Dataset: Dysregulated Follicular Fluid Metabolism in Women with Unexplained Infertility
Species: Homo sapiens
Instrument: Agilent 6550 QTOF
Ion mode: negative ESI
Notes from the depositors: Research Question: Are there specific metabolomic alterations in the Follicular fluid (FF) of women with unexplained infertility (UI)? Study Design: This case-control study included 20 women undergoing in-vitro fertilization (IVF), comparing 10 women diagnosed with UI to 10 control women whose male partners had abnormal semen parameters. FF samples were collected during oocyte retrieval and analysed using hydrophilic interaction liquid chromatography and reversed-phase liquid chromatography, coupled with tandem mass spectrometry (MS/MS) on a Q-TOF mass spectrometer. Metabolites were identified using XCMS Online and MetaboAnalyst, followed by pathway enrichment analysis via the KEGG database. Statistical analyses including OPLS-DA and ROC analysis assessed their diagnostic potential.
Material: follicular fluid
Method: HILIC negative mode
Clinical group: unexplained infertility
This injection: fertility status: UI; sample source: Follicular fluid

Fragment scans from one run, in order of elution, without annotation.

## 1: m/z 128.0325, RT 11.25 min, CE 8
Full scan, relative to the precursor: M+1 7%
(108.5367 3)
(128.0338 100)

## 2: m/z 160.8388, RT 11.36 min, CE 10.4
(118.0258 13)
(119.0253 4)
(120.9520 24)
(134.0555 9)
(143.8805 16)
(145.8767 15)
(160.8357 100)

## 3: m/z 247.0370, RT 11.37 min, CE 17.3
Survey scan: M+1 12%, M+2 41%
(111.0020 92)
(123.0075 54)
(160.8380 52)
(175.0397 100)
(187.0434 12)
(192.9249 29)
(198.8991 50)
(211.0776 28)
(228.9232 34)

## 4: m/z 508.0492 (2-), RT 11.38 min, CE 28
(134.0161 5)
(146.0205 5)
(243.0159 7)
(256.9776 5)
(339.0642 7)
(382.0547 8)
(393.0762 8)
(406.0698 8)
(420.0691 24)
(420.5101 6)
(420.5665 10)
(421.0724 12)
(811.1351 8)
(814.1592 6)
(839.1323 9)
(840.1367 100)
(841.1462 56)
(842.1414 16)

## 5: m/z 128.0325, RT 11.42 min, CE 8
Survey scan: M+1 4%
(128.0136 28)
(128.0321 100)

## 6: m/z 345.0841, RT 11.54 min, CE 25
(107.0336 20)
(113.0211 18)
(119.0139 100)
(120.0113 16)
(121.0131 31)
(123.0014 20)
(141.0133 22)
(184.0310 18)
(194.0920 16)
(226.0467 20)
(231.9994 20)
(237.0369 32)
(245.0910 28)
(275.0956 15)
(301.1034 16)
(303.0605 18)
(322.0493 15)
(345.0818 63)

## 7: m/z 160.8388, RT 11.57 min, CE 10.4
(117.8510 5)
(118.0165 16)
(145.8840 7)
(160.8395 100)

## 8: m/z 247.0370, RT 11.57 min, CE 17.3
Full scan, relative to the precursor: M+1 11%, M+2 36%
(101.0552 30)
(102.9999 22)
(113.0144 97)
(120.0188 50)
(145.9935 12)
(175.0396 27)
(177.0362 58)
(178.9772 56)
(190.0968 30)
(192.9663 37)
(210.9683 100)
(210.9908 22)
(211.0318 9)

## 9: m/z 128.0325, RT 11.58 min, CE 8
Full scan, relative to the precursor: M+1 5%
(128.0332 100)
(128.0646 1)

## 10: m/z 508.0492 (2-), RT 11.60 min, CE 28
(131.0324 5)
(134.0199 6)
(406.0518 8)
(419.5648 10)
(420.0724 21)
(420.5720 13)
(428.0635 6)
(428.5610 5)
(429.0806 5)
(796.1487 6)
(811.1351 8)
(839.1289 6)
(839.9786 5)
(840.1389 100)
(841.1426 44)
(842.1502 15)
(937.7792 8)
(983.7774 5)

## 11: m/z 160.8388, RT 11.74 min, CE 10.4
(119.0318 2)
(143.8911 23)
(160.8388 100)

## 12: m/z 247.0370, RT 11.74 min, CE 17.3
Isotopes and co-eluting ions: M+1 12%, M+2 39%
(111.0030 23)
(122.0690 24)
(130.0185 27)
(155.0792 100)
(159.0507 31)
(175.0442 27)
(193.9614 17)

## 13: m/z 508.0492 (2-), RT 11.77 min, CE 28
(118.0250 16)
(134.0210 9)
(229.0451 7)
(244.0393 9)
(309.0396 7)
(391.5241 8)
(406.0739 8)
(420.0685 43)
(420.1218 8)
(420.5728 14)
(767.1453 7)
(769.1456 7)
(795.1324 7)
(796.1485 10)
(815.0933 7)
(840.1390 100)
(841.1453 78)
(842.1472 29)

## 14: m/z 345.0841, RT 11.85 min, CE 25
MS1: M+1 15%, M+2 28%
(100.0739 20)
(107.0357 20)
(118.9895 17)
(119.0136 100)
(120.0141 44)
(121.0117 52)
(121.0279 17)
(124.0257 22)
(134.0219 25)
(137.0191 24)
(145.0478 21)
(171.1003 17)
(221.0416 22)
(226.1711 19)
(253.0340 60)
(254.0368 30)
(255.0488 21)
(278.0008 26)

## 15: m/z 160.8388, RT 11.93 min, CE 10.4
(124.0111 7)
(133.0088 13)
(160.8392 100)

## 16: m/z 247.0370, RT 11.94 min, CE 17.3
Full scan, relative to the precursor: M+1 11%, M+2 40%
(119.0147 84)
(122.8736 30)
(131.0448 49)
(141.8662 100)
(175.0360 49)
(192.9635 85)

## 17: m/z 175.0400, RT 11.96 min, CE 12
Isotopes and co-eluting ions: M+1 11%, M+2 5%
(101.0041 15)
(102.9691 12)
(104.9990 3)
(105.0175 3)
(119.0143 34)
(121.0113 5)
(122.0580 10)
(127.9937 7)
(134.9693 5)
(136.9338 9)
(138.9258 11)
(142.9924 4)
(145.0277 6)
(154.9417 11)
(156.9379 9)
(157.9411 3)
(160.0883 3)
(175.0403 100)

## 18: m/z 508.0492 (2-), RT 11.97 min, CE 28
(280.5393 6)
(306.9700 8)
(368.5526 8)
(408.0807 7)
(410.1211 7)
(420.0676 29)
(420.5754 27)
(421.0727 8)
(423.3928 6)
(443.0725 8)
(529.0710 7)
(796.1392 12)
(797.1405 9)
(812.1439 9)
(813.1359 11)
(840.1384 100)
(841.1403 78)
(842.1454 17)

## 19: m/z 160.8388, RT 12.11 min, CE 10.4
(111.2402 1)
(160.8377 100)

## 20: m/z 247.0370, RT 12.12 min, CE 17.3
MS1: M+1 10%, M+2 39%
(113.0211 33)
(122.9880 59)
(132.0356 100)
(161.0809 67)
(192.9569 15)
(211.9688 34)

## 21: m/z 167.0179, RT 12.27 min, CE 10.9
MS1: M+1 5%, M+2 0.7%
(124.0117 100)
(125.0155 16)
(126.0160 4)
(132.8605 6)
(134.8585 5)
(167.0175 72)

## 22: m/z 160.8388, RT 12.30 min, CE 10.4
(101.0200 4)
(160.8371 100)

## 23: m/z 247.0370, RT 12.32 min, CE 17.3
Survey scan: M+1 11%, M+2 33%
(101.0654 97)
(150.9829 43)
(154.9493 45)
(175.0405 100)
(176.0361 74)
(192.9482 100)
(211.9536 57)
(212.9737 24)
(219.0595 65)

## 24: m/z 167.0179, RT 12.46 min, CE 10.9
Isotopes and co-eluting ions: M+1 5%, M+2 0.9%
(122.9937 17)
(123.0242 4)
(124.0115 100)
(124.0342 12)
(125.0202 18)
(139.0196 12)
(167.0184 76)

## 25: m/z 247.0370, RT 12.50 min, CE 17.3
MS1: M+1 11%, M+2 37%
(110.0243 18)
(112.0315 14)
(119.0136 19)
(123.0006 13)
(124.0092 63)
(147.0048 31)
(168.8622 32)
(175.0399 22)
(192.9577 27)
(196.9893 54)
(198.8954 100)
(210.9719 29)
(229.1336 31)

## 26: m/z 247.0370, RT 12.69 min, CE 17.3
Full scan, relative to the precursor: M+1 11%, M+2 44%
(110.0572 67)
(135.0285 41)
(137.9332 87)
(145.0525 54)
(146.9541 71)
(154.9361 32)
(163.0446 45)
(175.0396 77)
(175.0755 32)
(177.0539 64)
(192.9591 98)
(193.9570 97)
(217.0522 100)

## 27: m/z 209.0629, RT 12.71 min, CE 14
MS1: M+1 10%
(101.0207 9)
(110.0207 8)
(114.9803 8)
(120.9362 25)
(123.9025 5)
(130.0209 13)
(136.9188 29)
(136.9337 37)
(138.9495 19)
(154.9426 44)
(162.9519 14)
(165.9653 11)
(175.0258 8)
(192.9297 11)
(192.9596 100)
(194.9564 7)
(209.0614 18)

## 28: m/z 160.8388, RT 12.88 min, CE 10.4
(102.0129 5)
(118.0283 19)
(160.8380 100)

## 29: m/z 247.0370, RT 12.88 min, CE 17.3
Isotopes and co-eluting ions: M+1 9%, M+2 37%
(124.0011 100)
(162.0191 85)
(175.0425 71)
(206.0090 70)
(210.9713 56)
(213.9658 67)

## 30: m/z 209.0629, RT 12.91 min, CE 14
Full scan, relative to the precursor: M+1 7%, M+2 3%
(120.9400 13)
(124.0344 7)
(132.9927 11)
(133.9130 6)
(136.9340 23)
(142.9927 15)
(143.0132 8)
(150.8693 5)
(154.9434 33)
(155.9562 4)
(164.9842 6)
(167.0302 5)
(167.0488 6)
(167.1022 7)
(175.0413 6)
(192.9587 100)
(193.9612 5)
(209.0589 5)

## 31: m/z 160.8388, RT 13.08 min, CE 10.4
(118.0279 12)
(140.7363 2)
(144.8848 4)
(160.8378 100)

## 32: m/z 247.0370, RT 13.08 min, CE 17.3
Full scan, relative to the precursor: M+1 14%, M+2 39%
(119.0138 44)
(121.0242 88)
(131.0298 100)
(131.0516 12)
(144.0352 21)
(177.0030 62)
(178.9878 34)
(190.8269 37)
(192.9540 82)
(210.9662 67)
(212.9534 34)

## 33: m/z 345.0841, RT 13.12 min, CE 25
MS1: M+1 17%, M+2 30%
(101.0221 35)
(105.0175 40)
(107.0287 27)
(119.0120 97)
(133.0656 22)
(134.0219 26)
(145.0119 30)
(145.0902 23)
(145.9305 25)
(149.8938 24)
(196.0716 24)
(203.1259 24)
(231.0774 36)
(237.0822 22)
(245.0875 55)
(253.0259 33)
(320.0904 29)
(345.0807 100)

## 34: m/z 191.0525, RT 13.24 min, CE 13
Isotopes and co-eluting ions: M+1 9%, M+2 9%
(108.0175 6)
(109.0258 5)
(111.0420 5)
(113.0211 9)
(122.0184 2)
(135.0085 2)
(143.0339 3)
(146.9545 5)
(146.9925 7)
(147.0175 2)
(155.0317 2)
(158.8431 31)
(160.8390 17)
(171.0274 5)
(175.0387 6)
(175.0569 7)
(191.0533 100)

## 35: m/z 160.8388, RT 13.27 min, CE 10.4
(118.0207 18)
(160.8387 100)

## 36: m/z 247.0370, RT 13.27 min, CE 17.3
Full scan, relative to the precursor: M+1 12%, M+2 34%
(119.0134 51)
(147.0006 36)
(155.9413 23)
(157.0147 37)
(175.0397 71)
(176.0222 16)
(192.9345 34)
(192.9635 16)
(193.9515 18)
(210.9618 100)

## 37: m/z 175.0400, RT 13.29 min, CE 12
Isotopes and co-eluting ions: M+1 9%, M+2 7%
(101.0025 10)
(103.0193 15)
(104.0219 10)
(109.0040 3)
(119.0140 45)
(120.0150 12)
(130.0409 3)
(131.0527 6)
(132.9933 5)
(134.9685 7)
(135.0282 8)
(136.9295 6)
(138.9325 3)
(145.0349 3)
(154.9450 13)
(156.9390 10)
(156.9842 3)
(175.0367 100)

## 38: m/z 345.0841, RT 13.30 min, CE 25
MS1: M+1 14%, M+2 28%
(106.9706 6)
(107.0351 15)
(118.0283 11)
(119.0144 29)
(120.0035 7)
(135.9907 6)
(169.0118 7)
(181.0562 6)
(196.0695 13)
(237.0381 6)
(237.0896 47)
(238.0954 7)
(245.0909 17)
(253.0305 13)
(277.1054 8)
(292.0990 15)
(304.1336 8)
(345.0814 100)

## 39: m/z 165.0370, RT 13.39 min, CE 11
(101.0166 52)
(107.0121 54)
(111.0006 13)
(114.9915 53)
(120.9370 55)
(122.8700 60)
(123.0049 47)
(124.0107 87)
(130.0153 55)
(165.0357 100)

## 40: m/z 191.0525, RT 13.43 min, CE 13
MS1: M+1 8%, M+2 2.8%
(101.0201 19)
(103.0380 5)
(127.0344 5)
(134.9723 6)
(150.1802 1)
(157.9017 5)
(158.8381 11)
(160.8414 6)
(171.0001 15)
(173.0427 6)
(174.0506 3)
(189.0369 2)
(191.0524 100)

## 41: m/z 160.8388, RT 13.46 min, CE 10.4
(134.9711 13)
(160.8387 100)

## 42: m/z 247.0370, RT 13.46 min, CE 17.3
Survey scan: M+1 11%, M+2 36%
(105.0312 100)
(112.0091 46)
(146.0228 67)
(150.9957 37)
(168.8396 22)
(175.0438 19)
(192.9663 77)
(208.0375 20)
(231.8347 21)

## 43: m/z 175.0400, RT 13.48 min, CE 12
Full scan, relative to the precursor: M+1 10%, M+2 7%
(101.0039 14)
(102.0093 3)
(103.0170 8)
(109.0295 6)
(119.0017 3)
(119.0136 20)
(120.0226 1)
(130.9656 1)
(132.9890 6)
(133.0576 2)
(133.9910 3)
(134.9742 2)
(136.9332 9)
(138.9288 14)
(139.9290 3)
(156.9386 7)
(159.8905 2)
(175.0397 100)

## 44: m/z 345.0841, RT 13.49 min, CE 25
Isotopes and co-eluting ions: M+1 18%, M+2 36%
(101.0025 21)
(108.0322 38)
(119.0142 100)
(120.0136 20)
(124.0353 20)
(134.9884 20)
(156.9330 20)
(182.8409 22)
(183.9679 20)
(219.0739 25)
(237.0327 24)
(237.0893 42)
(239.0797 27)
(245.0832 40)
(246.0862 21)
(253.0329 25)
(276.0853 19)
(345.0813 80)

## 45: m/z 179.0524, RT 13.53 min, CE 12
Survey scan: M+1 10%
(101.0196 53)
(110.0317 76)
(117.0505 40)
(122.9199 37)
(124.0110 31)
(131.0317 33)
(134.9500 76)
(137.0193 46)
(144.8680 29)
(146.8655 18)
(158.9228 32)
(161.0425 24)
(162.0458 28)
(164.8608 32)
(179.0518 100)

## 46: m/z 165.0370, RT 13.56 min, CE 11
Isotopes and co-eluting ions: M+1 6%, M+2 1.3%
(101.0210 50)
(121.8755 14)
(123.9989 9)
(125.0211 45)
(165.0374 100)

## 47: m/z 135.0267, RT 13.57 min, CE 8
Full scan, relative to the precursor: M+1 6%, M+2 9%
(109.0203 29)
(114.9990 52)
(117.0166 62)
(135.0289 100)

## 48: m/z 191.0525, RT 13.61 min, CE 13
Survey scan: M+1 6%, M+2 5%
(100.9990 6)
(104.0295 6)
(109.0275 18)
(111.0423 14)
(119.0069 19)
(127.0343 12)
(129.0150 26)
(131.0215 12)
(132.0093 6)
(136.9334 12)
(147.0050 17)
(148.0113 8)
(158.8427 30)
(158.8877 6)
(173.0234 9)
(174.8968 7)
(175.0358 16)
(191.0522 100)

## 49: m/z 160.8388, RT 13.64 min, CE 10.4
(118.0283 15)
(120.0150 19)
(137.0554 30)
(143.8806 17)
(160.8385 100)

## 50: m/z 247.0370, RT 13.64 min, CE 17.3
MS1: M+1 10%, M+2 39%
(101.0025 61)
(128.9974 14)
(129.0279 44)
(160.8362 12)
(175.0396 45)
(210.9663 100)
(217.9808 20)

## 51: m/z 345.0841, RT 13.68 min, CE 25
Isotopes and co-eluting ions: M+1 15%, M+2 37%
(101.0025 10)
(119.0132 100)
(120.0164 11)
(121.0266 27)
(143.0800 12)
(146.9725 10)
(193.0616 12)
(206.0041 12)
(211.0573 10)
(229.0425 13)
(237.0412 11)
(245.0766 12)
(245.0936 11)
(253.0300 16)
(254.0371 13)
(291.0996 10)
(310.9670 14)
(345.0833 58)

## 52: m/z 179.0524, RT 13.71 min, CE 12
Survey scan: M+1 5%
(131.0297 56)
(143.0340 60)
(144.0038 5)
(146.8665 23)
(153.0091 9)
(161.0414 100)
(162.0502 24)
(162.9170 24)
(164.8725 24)
(179.0543 94)

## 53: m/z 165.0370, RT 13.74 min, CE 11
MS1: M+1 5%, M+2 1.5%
(109.0150 9)
(123.0049 3)
(124.0137 15)
(129.0135 17)
(147.0259 11)
(148.9572 2)
(149.8968 6)
(165.0367 100)

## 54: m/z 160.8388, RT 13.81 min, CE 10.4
(118.0283 10)
(143.8766 24)
(160.8375 100)

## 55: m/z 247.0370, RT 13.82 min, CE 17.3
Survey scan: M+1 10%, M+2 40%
(119.0138 100)
(144.0938 48)
(154.9411 35)
(160.0003 95)
(175.0308 94)
(206.0890 59)
(210.9662 57)

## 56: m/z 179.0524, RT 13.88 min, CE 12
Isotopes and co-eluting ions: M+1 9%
(101.0138 52)
(142.8716 19)
(143.8602 53)
(159.8801 63)
(160.9705 26)
(161.0383 100)
(179.0495 96)

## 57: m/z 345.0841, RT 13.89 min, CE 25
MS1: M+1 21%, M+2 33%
(115.0327 21)
(118.0245 9)
(119.0140 100)
(120.0112 9)
(121.0279 8)
(125.0213 23)
(148.9014 7)
(208.0034 24)
(245.0798 30)
(245.0980 16)
(253.0366 18)
(254.0314 18)
(273.0894 11)
(274.9800 18)
(291.0931 19)
(311.9644 8)
(338.9998 14)
(345.0825 61)

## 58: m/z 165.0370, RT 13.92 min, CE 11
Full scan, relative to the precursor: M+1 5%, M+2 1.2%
(100.0355 16)
(119.0331 17)
(121.0247 44)
(121.0474 5)
(122.9274 11)
(124.0123 50)
(138.0519 6)
(147.0259 22)
(165.0391 100)

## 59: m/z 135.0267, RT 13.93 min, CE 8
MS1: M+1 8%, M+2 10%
(101.9179 20)
(108.0335 66)
(109.0222 13)
(135.0303 100)

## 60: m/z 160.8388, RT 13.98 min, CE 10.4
(134.9723 6)
(145.8879 11)
(160.8385 100)
